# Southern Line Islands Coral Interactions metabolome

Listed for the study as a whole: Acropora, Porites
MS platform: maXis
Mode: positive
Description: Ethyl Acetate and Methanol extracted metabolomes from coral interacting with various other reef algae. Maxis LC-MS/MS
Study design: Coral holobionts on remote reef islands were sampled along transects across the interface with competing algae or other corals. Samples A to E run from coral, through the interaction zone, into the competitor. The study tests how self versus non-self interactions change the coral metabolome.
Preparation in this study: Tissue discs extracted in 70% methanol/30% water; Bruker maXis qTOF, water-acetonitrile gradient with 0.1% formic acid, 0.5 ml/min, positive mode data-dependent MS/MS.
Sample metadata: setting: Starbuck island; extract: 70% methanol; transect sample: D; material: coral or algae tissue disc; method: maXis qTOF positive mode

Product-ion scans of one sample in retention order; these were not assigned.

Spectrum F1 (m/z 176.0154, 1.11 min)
# Peak m/z	INTENSITY
91.057	23.1
96.932	28.7
102.056	9.1
117.995	25.9
120.946	32.2
121.954	32.2
122.928	18.2
122.952	35.7
128.929	26.6
128.947	22.4
134.941	30.8
138.953	100.0
140.958	20.3
145.949	11.9
152.954	38.5
153.950	27.3
156.963	65.0

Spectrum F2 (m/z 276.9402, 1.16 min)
# Peak m/z	INTENSITY
97.103	31.2
115.966	30.3
116.932	100.0
124.993	35.7
135.114	35.7
137.044	25.0
149.021	38.4
156.975	31.2
160.988	29.5
165.965	40.2
168.054	33.0
176.981	35.7
180.956	25.9
183.913	79.4
184.929	39.3
198.932	36.6
200.865	28.6
211.090	33.9
212.913	34.8
215.906	53.6
222.988	37.5
234.953	32.2
235.856	41.1
236.943	33.0
242.914	30.3
248.923	35.7
249.007	28.6
252.847	32.2

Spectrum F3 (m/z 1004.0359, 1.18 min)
# Peak m/z	INTENSITY
76.033	20.2
329.941	48.6
430.856	33.9
527.983	14.7
532.451	27.5
748.715	22.9
848.752	25.7
944.005	100.0
944.106	10.1
944.479	22.0
944.975	28.4
945.018	27.5
945.978	27.5
946.064	37.6
948.931	12.8
949.827	11.0
950.784	11.9
989.465	12.8
990.016	13.8

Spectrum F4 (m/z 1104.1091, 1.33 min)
# Peak m/z	INTENSITY
134.999	26.9
179.230	11.8
181.083	42.8
183.100	100.0
195.076	32.8
256.774	17.7
423.787	9.2
693.954	5.0
785.966	24.4
806.730	32.8
919.530	43.7
1006.952	26.9
1015.953	16.8
1025.925	23.5
1097.921	37.8

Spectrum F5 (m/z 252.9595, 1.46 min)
# Peak m/z	INTENSITY
90.972	22.0
94.077	26.2
104.910	8.9
116.928	21.4
122.104	18.5
123.036	26.2
136.920	17.9
138.968	26.2
142.059	8.3
156.923	16.1
165.898	21.4
166.964	22.0
171.899	29.2
181.915	20.8
195.074	24.4
198.927	100.0
199.131	11.3
200.921	23.2
200.949	28.0
216.937	67.3
218.932	10.7
234.952	39.3
235.942	20.2
238.914	29.2

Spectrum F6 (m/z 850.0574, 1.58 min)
# Peak m/z	INTENSITY
588.366	10.9
640.205	18.1
670.932	10.5
712.990	10.5
738.155	11.8
746.794	13.4
770.663	15.1
807.865	19.3
807.999	100.0
808.439	8.0
809.000	30.7
811.605	5.5
812.240	6.7
815.363	7.6
836.717	13.4
850.052	10.9

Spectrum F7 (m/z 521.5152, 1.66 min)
# Peak m/z	INTENSITY
150.964	38.1
253.031	31.0
312.985	40.7
386.981	34.5
396.863	40.7
404.485	38.1
407.131	38.9
413.270	38.1
413.497	31.9
417.375	52.2
423.980	49.6
424.477	43.4
432.481	49.6
433.479	35.4
442.490	100.0
446.134	31.0
451.487	79.6
451.996	49.6
480.498	65.5
480.989	38.9
482.798	39.8
483.121	41.6
490.803	33.6
498.487	53.1
498.503	33.6
507.481	44.2
507.513	32.7
508.509	34.5

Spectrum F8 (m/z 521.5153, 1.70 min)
# Peak m/z	INTENSITY
316.923	33.1
318.846	22.5
340.865	27.5
395.987	26.9
404.881	23.8
411.173	21.9
413.258	25.6
413.845	28.8
416.749	21.9
423.480	30.0
424.460	23.1
427.895	28.1
442.483	52.5
451.494	55.0
459.364	31.9
460.008	26.2
460.474	25.0
478.338	26.2
480.491	28.8
490.494	27.5
493.231	22.5
498.497	100.0
498.568	23.1
498.992	47.5
507.494	66.3
508.003	36.3
509.996	22.5
517.014	23.8

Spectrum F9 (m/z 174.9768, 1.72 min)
# Peak m/z	INTENSITY
120.957	33.1
122.950	38.1
124.971	37.3
130.120	44.9
134.945	27.1
138.954	100.0
139.950	31.3
140.947	31.3
145.092	37.3
146.091	33.9
156.964	65.2
157.155	9.3
157.956	44.1
158.969	78.8
159.974	24.6
168.968	22.9

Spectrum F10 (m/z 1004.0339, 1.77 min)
# Peak m/z	INTENSITY
385.237	12.9
717.104	13.5
788.110	24.0
858.632	22.2
872.045	21.1
892.007	8.8
917.781	8.8
921.994	11.7
943.980	100.0
944.087	14.6
945.007	21.1
946.021	15.8
962.720	7.0

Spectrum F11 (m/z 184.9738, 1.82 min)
# Peak m/z	INTENSITY
61.083	33.6
97.960	36.0
98.965	40.8
106.967	39.2
107.966	32.8
115.970	32.0
116.947	32.8
116.970	26.4
117.964	37.6
118.966	100.0
125.983	29.6
126.965	30.4
128.961	26.4
130.973	28.8
133.022	30.4
133.982	38.4
138.963	56.0
140.002	28.0
140.991	36.8
142.980	41.6
147.964	42.4
156.970	31.2
162.035	38.4
163.962	36.0
164.964	29.6
166.956	60.8
168.958	35.2
174.982	37.6

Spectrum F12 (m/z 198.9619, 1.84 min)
# Peak m/z	INTENSITY
48.021	26.7
52.956	8.7
106.992	21.1
107.006	28.6
111.008	20.5
113.936	8.1
116.932	22.4
116.977	21.1
120.921	13.7
120.953	40.4
122.945	23.6
134.945	49.7
138.953	74.5
139.957	22.4
140.946	39.1
141.052	18.0
156.973	44.7
158.967	100.0
158.991	26.1
161.147	23.6
174.892	29.2
174.975	59.0
174.997	24.8
176.972	29.8
176.991	25.5
177.977	33.5
192.983	28.0
